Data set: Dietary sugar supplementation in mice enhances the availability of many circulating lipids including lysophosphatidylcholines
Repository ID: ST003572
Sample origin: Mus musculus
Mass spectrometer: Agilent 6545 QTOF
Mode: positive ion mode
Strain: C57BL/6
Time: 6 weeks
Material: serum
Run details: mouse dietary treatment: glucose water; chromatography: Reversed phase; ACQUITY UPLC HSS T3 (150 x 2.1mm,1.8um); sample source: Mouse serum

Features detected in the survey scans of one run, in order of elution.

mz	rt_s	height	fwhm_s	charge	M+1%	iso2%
1060.9	1423	3.3e2	4	-	-	-
603.5	1424	1.2e3	7	-	-	-
1098.9	1424	4.8e2	4	1	55	-
857.8	1424	4.7e2	5	-	-	-
678.5	1424	2.6e2	5	-	-	-
956.9	1425	1.7e3	6	1	59	-
941.8	1425	3.9e2	13	-	-	-
908.7	1425	4.3e2	6	-	-	-
1350.4	1426	6.0e2	5	-	-	-
1351.4	1426	8.9e2	4	1	97	-
283.3	1426	8.3e2	7	-	-	-
912.8	1427	9.1e2	8	1	79	-
921.7	1427	7.6e2	8	-	-	-
836.7	1427	5.9e2	3	-	-	-
700.5	1427	3.5e2	5	-	-	-
1378.4	1427	4.3e2	4	1	99	-
943.8	1427	4.0e2	2	-	-	-
964.7	1428	6.2e2	9	1	74	-
864.6	1428	3.8e2	7	-	-	-
938.8	1428	5.9e2	6	1	56	-
502.4	1428	4.2e2	4	-	-	-
811.8	1428	3.9e2	6	-	-	-
744.5	1428	2.7e2	5	-	-	-
1047.9	1429	7.0e2	6	-	-	-
981.8	1429	5.6e2	6	-	-	-
990.7	1429	4.4e2	4	-	-	-
1034.9	1429	1.3e3	6	1	82	-
1003.8	1430	4.0e2	7	-	-	-
225.2	1430	4.0e2	3	-	-	-
1060.9	1430	3.5e2	5	1	85	-
810.7	1430	5.7e2	6	-	-	-
892.5	1430	4.2e2	54	-	-	-
906.9	1431	1.1e3	6	-	-	-
841.7	1431	3.6e2	3	-	-	-
867.7	1431	1.3e3	5	1	56	-
284.3	1432	3.6e2	11	-	-	-
662.6	1432	3.4e2	4	-	-	-
893.8	1432	1.1e3	6	1	68	-
529.4	1432	3.5e2	9	-	-	-
999.9	1433	6.5e2	6	-	-	-
381.4	1433	9.6e2	6	-	-	-
501.4	1433	6.2e2	12	-	-	-
792.6	1433	2.8e2	15	-	-	-
864.8	1434	8.7e2	2	-	-	-
515.4	1434	5.3e2	9	-	-	-
487.4	1434	4.5e2	10	-	-	-
990.7	1434	4.1e2	4	1	100	-
1452.4	1434	3.0e2	2	-	-	-
914.8	1435	1.4e3	5	1	86	-
1036.9	1435	1.2e3	6	1	72	25
982.9	1435	6.2e2	11	-	-	-
1048.9	1435	4.5e2	9	-	-	-
478.4	1435	3.9e2	12	-	-	-
1016.8	1435	3.8e2	3	-	-	-
979.9	1435	1.1e3	7	1	44	-
1049.9	1435	6.0e2	2	-	-	-
1424.4	1435	4.5e2	4	1	128	-
283.3	1436	8.5e2	8	-	-	-
515.4	1436	4.6e2	2	-	-	-
968.9	1436	2.9e2	2	-	-	-
709.5	1436	9.7e2	4	1	55	-
1364.1	1436	9.4e2	3	1	111	-
303.2	1436	7.1e2	5	-	-	-
983.9	1436	3.5e2	4	-	-	-
151.1	1437	4.4e2	5	-	-	-
980.8	1437	4.2e2	2	-	-	-
964.8	1437	3.3e2	3	-	-	-
880.8	1437	1.6e3	1	-	-	-
939.7	1437	4.4e2	3	-	-	-
949.8	1437	4.1e2	3	-	-	-
672.4	1437	2.7e2	4	-	-	-
897.7	1438	1.1e3	6	1	66	29
936.6	1438	3.6e2	19	-	-	-
923.8	1439	4.1e2	13	-	-	-
551.5	1440	6.4e2	5	-	-	-
859.8	1440	5.2e2	5	1	76	-
943.8	1441	7.3e2	5	-	-	-
952.8	1441	9.9e2	5	-	-	-
283.3	1441	3.6e2	4	-	-	-
885.8	1441	3.0e2	3	-	-	-
177.2	1442	6.1e2	5	-	-	-
216.2	1442	5.8e2	5	-	-	-
219.2	1443	1.7e3	7	-	-	-
989.9	1443	1.7e3	7	-	-	-
151.1	1443	1.2e3	4	-	-	-
260.2	1443	6.7e2	6	-	-	-
1498.4	1443	6.3e2	3	1	132	-
233.2	1443	1.6e3	7	1	26	-
221.2	1443	1.0e3	5	-	-	-
313.3	1443	7.8e2	5	-	-	-
235.2	1443	7.6e2	6	-	-	-
150.1	1443	6.1e2	6	-	-	-
220.2	1443	5.9e2	2	-	-	-
191.2	1443	5.9e2	4	-	-	-
255.2	1443	5.4e2	6	-	-	-
1065.9	1443	4.7e2	5	1	104	-
165.2	1444	1.6e3	6	-	-	-
273.3	1444	1.4e3	6	1	24	-
205.2	1444	1.0e3	7	-	-	-
187.1	1444	8.3e2	6	-	-	-
299.3	1444	5.7e2	5	-	-	-
283.3	1444	5.0e2	3	-	-	-
173.1	1444	4.9e2	6	-	-	-
179.2	1444	1.3e3	6	-	-	-
329.2	1444	1.0e3	6	-	-	-
864.8	1444	8.1e2	2	-	-	-
798.7	1444	3.7e2	4	-	-	-
784.7	1445	6.5e2	6	1	75	-
271.2	1445	5.0e2	6	-	-	-
770.7	1445	3.3e2	4	-	-	-
193.2	1445	1.7e3	6	-	-	-
940.8	1445	4.0e2	4	-	-	-
482.4	1446	3.0e2	5	-	-	-
1416.2	1446	4.8e2	4	1	96	-
487.4	1446	4.8e2	7	-	-	-
980.8	1446	4.4e2	2	-	-	-
914.8	1446	3.7e2	4	-	-	-
874.8	1446	3.2e2	5	-	-	-
381.4	1447	1.3e3	7	1	34	-
952.8	1447	9.2e2	3	-	-	-
1004.9	1447	3.3e2	4	-	-	-
1048.9	1447	3.0e2	3	-	-	-
935.9	1447	1.7e3	6	-	-	-
735.5	1447	1.5e3	6	1	55	-
933.8	1447	1.2e3	5	1	82	-
256.3	1447	8.1e2	8	-	-	-
501.4	1447	6.3e2	7	-	-	-
1038.9	1447	4.3e2	6	1	81	-
893.7	1447	3.4e2	3	-	-	-
1024.9	1448	1.1e3	6	-	-	-
908.8	1448	9.7e2	4	-	-	-
716.4	1448	4.9e2	81	-	-	-
1022.9	1448	3.9e2	3	-	-	-
921.9	1448	3.6e2	2	-	-	-
1005.9	1448	3.5e2	3	-	-	-
283.3	1448	1.0e3	3	-	-	-
908.9	1448	5.8e2	3	-	-	-
869.8	1448	5.1e2	3	1	69	-
765.6	1448	4.5e2	8	-	-	-
478.4	1448	4.0e2	5	-	-	-
838.8	1449	7.5e2	5	1	65	-
1001.9	1449	6.0e2	8	-	-	-
980.9	1449	5.6e2	4	1	68	-
515.4	1449	4.9e2	8	-	-	-
225.2	1449	4.1e2	9	-	-	-
895.8	1449	1.1e3	4	1	79	-
1025.9	1449	6.9e2	6	-	-	-
211.2	1449	4.8e2	8	-	-	-
707.6	1449	4.4e2	2	-	-	-
733.6	1450	1.1e3	2	1	59	-
1342.1	1450	1.1e3	2	1	108	-
647.6	1450	6.4e2	3	-	-	-
283.3	1450	8.8e2	2	-	-	-
751.6	1450	5.7e2	16	-	-	-
284.3	1450	3.7e2	7	-	-	-
943.8	1450	3.6e2	2	-	-	-
942.8	1450	2.9e2	4	-	-	-
836.6	1450	2.5e2	5	-	-	-
712.6	1451	4.9e2	2	-	-	-
1371.2	1451	4.9e2	2	-	-	-
892.5	1451	4.6e2	8	-	-	-
1573.4	1451	6.6e2	3	1	115	-
231.2	1452	1.0e3	6	-	-	-
283.3	1452	8.2e2	2	-	-	-
255.2	1453	9.2e2	6	-	-	-
699.6	1453	5.8e2	7	-	-	-
262.3	1453	5.8e2	7	-	-	-
275.3	1453	4.7e2	6	-	-	-
314.3	1453	4.7e2	6	-	-	-
732.7	1453	4.5e2	6	-	-	-
835.8	1453	3.9e2	4	-	-	-
760.7	1453	8.7e2	6	1	54	-
303.2	1453	6.2e2	6	-	-	-
663.5	1453	4.9e2	11	-	-	-
774.7	1453	4.0e2	5	-	-	-
187.1	1454	1.6e3	6	-	-	-
285.3	1454	1.5e3	6	-	-	-
150.1	1454	1.3e3	5	-	-	-
271.2	1454	1.2e3	6	-	-	-
299.3	1454	1.2e3	6	-	-	-
173.1	1454	1.1e3	6	-	-	-
191.2	1454	1.1e3	6	-	-	-
860.8	1454	7.7e2	6	1	49	-
235.2	1454	1.7e3	6	-	-	-
283.3	1454	8.4e2	2	-	-	-
327.3	1454	8.2e2	5	-	-	-
834.8	1454	7.3e2	5	-	-	-
286.3	1454	5.2e2	5	-	-	-
1363.2	1454	4.0e2	3	1	95	-
529.5	1454	3.9e2	4	-	-	-
256.3	1455	7.3e2	3	-	-	-
241.2	1455	6.7e2	7	-	-	-
301.3	1455	4.3e2	2	-	-	-
152.2	1455	3.9e2	4	-	-	-
719.6	1455	9.4e2	9	-	-	-
190.2	1456	8.7e2	5	-	-	-
1648.4	1456	7.0e2	3	1	85	-
1647.4	1456	4.2e2	2	-	-	-
986.9	1456	3.5e2	5	-	-	-
922.9	1457	1.3e3	5	1	67	23
